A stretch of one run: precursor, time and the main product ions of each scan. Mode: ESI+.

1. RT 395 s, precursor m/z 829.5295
<10%: [827.478, 184.074, 473.310, 532.376, 473.270, 697.453]
>40%: [829.531]

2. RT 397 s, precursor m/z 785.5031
<10%: [184.073]
>40%: [785.503]

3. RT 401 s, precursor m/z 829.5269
<10%: [184.072, 827.471, 434.229, 532.369, 827.390, 697.467, 104.109, 438.301, 433.297, 357.184, 305.252]
>40%: [829.530]

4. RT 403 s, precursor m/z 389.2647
<10%: [387.286, 108.005, 126.049, 249.123, 327.053, 299.053, 135.121, 173.007, 163.085, 119.052, 187.132, 121.095]
10-40%: [126.023]
>40%: [389.264]

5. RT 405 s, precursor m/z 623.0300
<10%: [373.968, 331.950, 457.984]
10-40%: [558.017, 393.969, 475.997, 455.991, 415.963, 413.970, 540.999, 351.958]
>40%: [623.032, 540.006, 477.991]

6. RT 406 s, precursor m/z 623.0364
<10%: [457.987, 289.943]
10-40%: [558.018, 475.993, 455.990, 393.970, 415.971, 413.971, 351.960, 541.005, 331.951]
>40%: [540.007, 623.031, 477.990]

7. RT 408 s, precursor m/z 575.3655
<10%: [573.344, 362.236, 157.061, 505.228, 419.970, 291.230, 335.234, 141.128, 489.197, 103.064, 486.262]
10-40%: [349.241, 505.286]
>40%: [575.368]

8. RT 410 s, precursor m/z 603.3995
<10%: [209.118, 305.243, 533.312, 133.086, 183.123, 535.319, 149.098, 261.220, 377.230, 359.253]
10-40%: [377.265, 378.273, 561.360]
>40%: [603.398]

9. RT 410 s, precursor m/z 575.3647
<10%: [506.295, 349.190, 505.291, 350.243, 452.217, 278.002, 237.862, 509.113, 376.189]
10-40%: [349.231, 209.111, 149.100, 249.129]
>40%: [575.364]

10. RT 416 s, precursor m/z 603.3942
<10%: [561.348, 533.323, 377.202, 486.272, 237.151, 165.078, 563.380, 249.114, 247.194, 152.082, 307.224, 122.061]
10-40%: [377.259]
>40%: [603.390]

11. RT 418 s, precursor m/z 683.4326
<10%: [310.312, 681.381, 216.061, 361.274, 459.236, 622.011, 343.208, 198.041, 311.314, 228.145, 560.257, 164.920, 184.056]
>40%: [683.432]

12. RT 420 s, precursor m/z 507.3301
<10%: [307.291, 280.164, 124.998, 333.229, 185.073, 122.036]
10-40%: [306.287, 104.109, 184.074, 333.271, 332.226, 490.399]
>40%: [507.329, 332.266]

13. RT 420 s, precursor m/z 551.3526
<10%: [184.078, 549.347, 157.063, 324.287, 376.298, 215.191, 225.126, 145.142, 327.205, 199.102, 549.274, 327.180, 407.333]
>40%: [551.350]

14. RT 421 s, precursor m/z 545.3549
<10%: [311.188, 157.065, 375.175, 184.069, 487.111, 133.090, 201.173, 132.065, 477.285, 459.267, 441.279]
10-40%: [475.278, 319.213]
>40%: [545.354]

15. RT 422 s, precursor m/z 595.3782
<10%: [155.061, 593.365, 209.110, 486.116, 184.072, 169.966, 485.110, 277.215, 265.072, 461.184, 227.143, 224.068, 96.079]
>40%: [595.380]

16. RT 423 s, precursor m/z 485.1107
<10%: [263.043, 184.072, 301.063, 225.037, 225.057, 299.063, 104.110, 376.176, 227.039, 125.001, 224.053]
10-40%: [375.171, 319.114]
>40%: [485.109]

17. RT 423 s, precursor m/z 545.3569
<10%: [319.222, 157.059, 131.096, 476.272, 485.121, 149.098, 175.149, 375.146, 329.205, 179.037, 193.077, 543.319]
10-40%: [475.266]
>40%: [545.358]

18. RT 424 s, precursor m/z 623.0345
10-40%: [558.014, 475.992, 393.968, 455.980, 415.973, 413.975, 331.952, 541.008, 351.958, 457.977]
>40%: [540.006, 623.034, 184.074, 477.992]

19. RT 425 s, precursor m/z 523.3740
<10%: [251.207, 184.075, 279.229, 151.146, 135.119]
10-40%: [157.065, 251.235, 169.163, 233.227, 521.339, 184.144, 121.106, 167.143]
>40%: [183.137]

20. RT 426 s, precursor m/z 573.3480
<10%: [571.373, 184.056, 531.291, 120.059, 119.054, 369.219, 390.216, 555.337, 122.107, 277.204, 214.927]
10-40%: [503.279, 504.270]
>40%: [573.352]

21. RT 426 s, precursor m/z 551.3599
<10%: [307.226, 549.362, 293.218, 275.196, 163.112, 179.107, 133.104, 137.097, 171.068, 223.145, 203.179, 293.179]
10-40%: [157.059]
>40%: [551.352]

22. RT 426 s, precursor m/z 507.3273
<10%: [125.000, 332.262, 127.036, 366.361, 95.091, 445.275, 143.095, 306.285, 373.209, 327.989]
10-40%: [184.074, 104.108, 505.318]
>40%: [507.327]

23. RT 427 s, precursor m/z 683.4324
<10%: [622.047, 310.318, 367.196, 126.022, 359.258, 385.346, 311.304, 156.073, 242.948, 545.332, 373.196]
10-40%: [681.455, 184.077]
>40%: [683.433]

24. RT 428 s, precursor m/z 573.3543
10-40%: [349.216, 505.212, 373.202, 157.060, 557.322, 315.187, 182.161, 162.020, 127.035, 347.197, 249.098, 502.294, 131.087]
>40%: [503.268]

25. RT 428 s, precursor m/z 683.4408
<10%: [199.153, 95.024, 148.016, 179.971, 343.179, 126.028, 253.199, 349.239, 349.201, 184.051, 266.281, 404.157]
10-40%: [681.446]
>40%: [683.434]

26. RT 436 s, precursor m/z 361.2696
10-40%: [278.249, 356.226, 142.966, 149.031]
>40%: [184.078, 264.267, 305.185, 337.207]

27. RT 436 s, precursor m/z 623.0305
<10%: [184.080, 457.991]
10-40%: [477.989, 558.018, 393.968, 475.996, 455.986, 541.011, 413.976, 331.953, 415.971, 351.956]
>40%: [540.008, 623.031]

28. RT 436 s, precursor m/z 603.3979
<10%: [533.303, 377.239, 378.271, 337.191, 326.212, 184.075, 211.079, 335.236, 338.202, 128.143, 249.113]
10-40%: [377.270]
>40%: [603.392, 325.208]

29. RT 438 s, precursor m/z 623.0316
<10%: [331.955, 351.962, 289.939, 373.958]
10-40%: [558.017, 477.985, 475.994, 455.987, 393.969, 413.971, 415.973, 541.001]
>40%: [540.003, 623.032]

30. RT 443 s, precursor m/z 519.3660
<10%: [393.222, 337.253, 253.199, 339.249, 463.242, 199.150, 215.094, 211.155]
10-40%: [184.076, 462.269, 208.065, 171.066, 338.255]
>40%: [519.363]

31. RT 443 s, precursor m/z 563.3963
10-40%: [178.135, 159.119, 107.084, 184.072, 177.125, 201.171, 277.219, 144.137, 157.069, 119.090]
>40%: [560.260, 561.275, 561.257, 169.994]

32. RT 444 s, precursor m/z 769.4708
<10%: [543.290, 699.366, 339.290, 699.410, 319.216, 544.281, 409.259, 473.254, 186.080, 544.361, 118.080]
10-40%: [184.073, 543.341]
>40%: [769.475]

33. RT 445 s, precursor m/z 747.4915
<10%: [151.113, 185.073, 161.132, 149.129, 109.100, 147.119, 157.066, 235.169, 279.228, 185.133]
10-40%: [179.144, 278.221]
>40%: [277.214, 184.075]

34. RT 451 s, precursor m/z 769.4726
<10%: [700.398, 699.344, 185.072, 767.132, 366.308, 104.065, 301.206, 329.932, 271.160, 389.331]
10-40%: [184.075, 543.337, 699.403]
>40%: [769.472]

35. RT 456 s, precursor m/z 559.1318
<10%: [225.043, 357.061, 300.060, 299.063, 285.008, 358.073, 223.063, 226.050, 227.040, 228.036, 303.024, 148.002, 301.058]
>40%: [559.130]

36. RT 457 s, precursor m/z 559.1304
<10%: [301.052, 287.012, 225.048, 226.046, 223.062, 285.000, 148.005, 227.040, 304.023, 224.067, 357.066, 356.076, 538.316]
>40%: [559.130]

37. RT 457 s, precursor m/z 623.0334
<10%: [351.959, 541.013, 289.948, 331.955]
10-40%: [558.012, 393.966, 475.991, 455.987, 413.978, 415.970]
>40%: [540.007, 623.035, 621.436, 477.992]

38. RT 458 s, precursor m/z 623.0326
<10%: [289.947]
10-40%: [558.021, 475.989, 455.987, 393.968, 331.952, 415.975, 541.016, 413.976, 351.960]
>40%: [540.007, 623.032, 477.991, 621.431]

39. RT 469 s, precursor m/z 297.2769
10-40%: [149.142, 131.095, 163.139, 130.128]
>40%: [102.094, 116.108]

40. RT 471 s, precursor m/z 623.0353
<10%: [351.960, 289.941, 291.938]
10-40%: [558.015, 477.987, 393.973, 455.978, 475.995, 541.004, 413.974, 415.969, 331.953]
>40%: [540.004, 623.032]

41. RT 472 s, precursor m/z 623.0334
<10%: [457.988, 264.271]
10-40%: [477.990, 475.994, 393.974, 558.014, 455.980, 415.973, 541.007, 331.952, 413.972, 351.960]
>40%: [540.007, 623.032]

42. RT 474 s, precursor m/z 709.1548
<10%: [125.001, 265.131, 449.268, 260.962, 381.341, 217.105, 388.316, 385.252, 526.455, 392.276, 209.109]
10-40%: [185.081, 709.148]
>40%: [184.077]

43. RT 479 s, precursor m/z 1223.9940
<10%: [442.335, 823.657, 425.328, 464.347, 824.662, 443.340, 465.351]
10-40%: [441.332, 424.324]
>40%: [423.321]

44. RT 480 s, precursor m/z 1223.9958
<10%: [464.348, 425.328, 823.658, 824.659, 465.350, 443.336, 366.137]
10-40%: [441.332, 424.324, 442.335]
>40%: [423.321]

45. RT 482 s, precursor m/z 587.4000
<10%: [545.349, 518.316, 546.364, 362.277, 319.207, 585.411, 546.302, 320.224, 179.045, 404.295, 177.094]
10-40%: [517.322, 361.274]
>40%: [587.401]

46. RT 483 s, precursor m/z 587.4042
<10%: [319.175, 378.301, 449.260, 585.405, 363.267, 184.080, 282.050, 475.283, 471.274]
10-40%: [361.264, 517.328, 545.352]
>40%: [587.400]

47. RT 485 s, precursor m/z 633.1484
<10%: [285.012, 356.072, 225.058, 223.061, 300.066, 357.058, 301.051, 287.004, 355.075, 329.245, 299.064, 210.070, 286.009]
>40%: [633.148]

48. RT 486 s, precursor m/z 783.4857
<10%: [185.077, 724.534, 184.027, 540.480, 781.463, 560.250, 361.289, 175.046, 448.217, 781.524, 781.184]
10-40%: [783.484, 146.982]
>40%: [184.074]

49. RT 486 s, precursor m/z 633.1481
<10%: [357.064, 287.007, 356.062, 225.057, 223.065, 301.063, 299.066, 329.239, 225.033, 358.069, 355.073, 373.090, 361.024]
>40%: [633.148]

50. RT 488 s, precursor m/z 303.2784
10-40%: [205.171, 191.151, 247.219, 136.093, 260.235, 122.084]
>40%: [149.109, 95.063, 135.093, 121.078, 107.062, 177.140, 233.200, 163.122]

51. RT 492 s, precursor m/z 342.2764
<10%: [325.305, 215.204, 303.286, 95.080, 201.179, 109.090, 262.212, 153.120, 301.212, 110.111, 149.099]
10-40%: [299.279]
>40%: [184.073, 262.254]

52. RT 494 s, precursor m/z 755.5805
<10%: [184.075, 751.528, 753.537, 415.276, 189.017, 171.011, 414.185, 146.990, 421.307, 302.131]
10-40%: [414.271, 752.541, 301.137]
>40%: [413.263]

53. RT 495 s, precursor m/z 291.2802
<10%: [108.071, 110.086, 276.261, 121.083, 96.070, 123.094, 248.231, 122.085, 135.096, 125.071, 265.282, 164.131]
10-40%: [109.077]
>40%: [291.277]

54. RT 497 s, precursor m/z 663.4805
<10%: [264.269, 245.139, 246.102, 287.140, 199.092, 383.328, 180.076, 137.051, 328.297, 331.181, 591.383, 155.078, 354.333]
>40%: [663.483]

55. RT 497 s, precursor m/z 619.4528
<10%: [475.998, 415.976, 413.979, 541.001, 351.961, 331.947, 353.948, 457.978]
10-40%: [477.993, 558.022, 393.967, 455.990]
>40%: [619.454, 540.007]

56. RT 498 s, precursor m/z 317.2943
<10%: [163.124, 191.155, 219.186, 247.216, 261.227, 290.288, 205.174, 233.204, 108.062]
10-40%: [109.077, 135.094, 149.110, 121.076]
>40%: [317.293]

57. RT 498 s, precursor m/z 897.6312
<10%: [184.067, 664.469, 200.947, 697.541, 641.489, 414.263, 776.606, 270.962, 552.554, 560.199, 865.567, 778.596, 341.935]
>40%: [897.627]

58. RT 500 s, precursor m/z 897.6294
<10%: [184.075, 226.962, 497.369, 560.278, 665.469, 723.531, 425.306, 895.599, 664.480, 499.243, 422.887, 560.129, 133.088]
>40%: [897.630]

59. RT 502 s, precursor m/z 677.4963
<10%: [185.076, 125.002, 675.490, 199.091, 184.010, 171.059, 186.082]
>40%: [677.496, 184.074]

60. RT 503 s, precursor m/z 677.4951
<10%: [185.076, 199.099, 675.480, 124.998, 171.065]
>40%: [677.495, 184.074]

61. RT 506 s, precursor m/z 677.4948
<10%: [185.073, 199.094]
10-40%: [184.074]
>40%: [677.495]

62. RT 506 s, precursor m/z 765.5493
<10%: [185.081]
>40%: [765.549]

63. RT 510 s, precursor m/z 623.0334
10-40%: [455.992, 393.973, 413.979, 475.992, 289.943, 541.008, 331.954, 415.971, 351.962, 478.990]
>40%: [623.033, 540.007, 477.986, 558.018]

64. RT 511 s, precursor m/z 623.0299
<10%: [413.977, 289.944, 351.955, 457.981, 415.977]
10-40%: [477.986, 558.015, 455.986, 393.969, 475.989, 331.957, 541.005]
>40%: [540.005, 623.031]

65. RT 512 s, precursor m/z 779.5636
<10%: [708.173, 285.044, 184.076, 709.166, 543.102, 541.131, 711.544, 468.096, 542.129, 652.460, 146.983, 469.077, 528.470]
>40%: [779.566]

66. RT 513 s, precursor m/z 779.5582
<10%: [528.476, 652.465, 711.553, 711.528, 184.075, 709.168, 543.114, 653.478, 285.036, 723.497, 146.984, 470.113, 712.552]
>40%: [779.558]

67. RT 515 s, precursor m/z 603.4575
<10%: [477.317, 188.068, 215.092, 148.007, 601.484, 601.389, 383.322, 463.296, 409.315, 105.067, 284.815, 309.166, 119.087]
>40%: [603.459]

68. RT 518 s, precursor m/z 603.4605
<10%: [601.891, 601.390, 171.069, 243.114, 199.093, 464.297, 560.306, 111.041, 303.218, 405.229, 188.063, 217.108, 215.080]
>40%: [603.459]

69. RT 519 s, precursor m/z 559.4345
<10%: [557.152, 293.129, 419.276, 383.340, 499.358, 433.275, 199.101, 184.898, 216.925, 226.954, 242.846, 541.403, 339.156]
>40%: [559.433]

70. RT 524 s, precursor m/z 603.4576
<10%: [171.067, 135.002, 349.232, 188.042, 184.883, 477.307, 330.158, 503.343]
>40%: [603.462]

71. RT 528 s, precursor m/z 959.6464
<10%: [226.952, 429.303, 299.033, 336.900, 421.299, 780.153, 560.217, 777.602, 711.540, 661.849]
>40%: [959.641]

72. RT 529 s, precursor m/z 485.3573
<10%: [219.064, 135.006, 217.085, 447.325, 429.322, 469.182, 174.055, 158.947]
>40%: [485.357]

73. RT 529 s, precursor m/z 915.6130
<10%: [470.351, 226.957, 913.651, 216.926, 913.272, 560.261, 913.226, 200.963, 320.870, 131.070]
10-40%: [469.368, 469.337, 912.629]
>40%: [915.619]

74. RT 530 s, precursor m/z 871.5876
<10%: [184.065, 226.952, 485.351, 270.984, 869.599, 429.333, 158.971, 200.957, 450.863, 561.290, 869.216, 244.987, 216.929]
>40%: [871.593]

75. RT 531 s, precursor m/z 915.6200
<10%: [913.634, 485.355, 913.228, 653.462, 912.630, 723.505, 286.018, 210.109, 631.357, 241.151, 259.162, 470.368]
10-40%: [469.328]
>40%: [915.617]

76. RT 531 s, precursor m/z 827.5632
<10%: [226.949, 385.302, 395.182, 412.313, 331.106, 560.240, 469.323, 823.584, 392.253, 166.088, 208.002, 616.394]
10-40%: [184.075]
>40%: [827.568]

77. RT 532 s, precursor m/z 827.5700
<10%: [184.078, 185.079, 305.977, 411.321, 158.965, 825.555, 824.642, 420.881, 314.022, 385.294, 421.782, 233.065, 184.021]
>40%: [827.564]

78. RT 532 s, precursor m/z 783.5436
<10%: [184.072, 781.007, 781.574, 226.956, 781.456, 780.591, 780.912, 781.929, 561.279, 385.276, 653.482, 328.223]
>40%: [781.189, 783.539]

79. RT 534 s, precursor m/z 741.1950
10-40%: [239.096, 300.063, 739.513, 415.035, 225.043, 360.028, 301.057, 149.045, 355.071, 344.975, 361.026]
>40%: [299.061, 167.056, 359.026]

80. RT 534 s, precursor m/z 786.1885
<10%: [184.076, 784.418, 783.421, 783.948, 782.969, 781.990, 781.189]
10-40%: [782.189, 786.182, 783.532, 784.545]
>40%: [783.186, 784.188]

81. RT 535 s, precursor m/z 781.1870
<10%: [357.067, 355.068, 356.064, 223.064, 299.056, 167.057, 360.029, 184.069, 411.316, 301.066, 361.011, 285.010, 224.067]
>40%: [781.186]

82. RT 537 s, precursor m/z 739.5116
<10%: [737.578, 167.061, 415.038, 558.482, 559.485, 359.023, 149.038, 360.021, 737.538, 216.922, 240.094, 342.992]
10-40%: [299.058]
>40%: [739.515]

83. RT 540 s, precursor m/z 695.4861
<10%: [216.926, 562.274, 628.359, 559.457, 559.508, 692.486]
10-40%: [560.265, 558.482, 226.955, 218.917, 200.951, 561.263, 158.972]
>40%: [695.481]

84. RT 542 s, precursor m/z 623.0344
10-40%: [477.985, 455.988, 475.998, 558.008, 415.970, 541.005, 331.952, 393.976, 621.434, 413.975, 158.965, 391.970]
>40%: [540.009, 623.030]

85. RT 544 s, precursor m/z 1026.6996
<10%: [216.923, 629.236, 158.966, 362.943, 248.821, 958.691, 301.169, 751.249, 960.873]
>40%: [1026.701]

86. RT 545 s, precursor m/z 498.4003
<10%: [191.107, 470.411, 467.346, 471.400, 273.178, 470.305, 188.114, 184.896, 296.900, 452.316, 462.264]
10-40%: [226.953, 158.963]
>40%: [498.403]

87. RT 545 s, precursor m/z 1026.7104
<10%: [226.958, 216.930, 137.002, 273.109, 610.029, 180.926, 752.567]
>40%: [1026.709]

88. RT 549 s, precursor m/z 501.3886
<10%: [498.402, 441.345, 441.314, 236.092, 499.388, 175.042, 430.334, 201.047, 485.360, 442.343, 226.955]
10-40%: [158.965, 191.107]
>40%: [235.095]

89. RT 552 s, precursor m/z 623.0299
<10%: [103.007, 415.967]
10-40%: [558.023, 475.994, 477.979, 455.989, 413.975, 289.942, 393.964, 541.013, 479.001, 204.978]
>40%: [540.005, 623.033]

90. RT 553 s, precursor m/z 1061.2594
<10%: [1059.053, 137.047, 1058.941, 361.022, 226.956, 356.023, 747.138, 435.938, 270.987, 355.086, 394.158, 307.229]
>40%: [1059.256, 1061.251]

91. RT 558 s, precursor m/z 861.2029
<10%: [858.043, 857.613, 857.007, 858.607, 859.595, 560.254, 857.503, 856.207, 123.122, 858.938]
10-40%: [861.194]
>40%: [858.202, 857.207, 859.206]

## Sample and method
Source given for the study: animalia
Acquired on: maXis
Preparation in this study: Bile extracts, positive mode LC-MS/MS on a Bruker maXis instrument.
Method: positive mode LC-MS/MS, maXis
Material: bile
Title: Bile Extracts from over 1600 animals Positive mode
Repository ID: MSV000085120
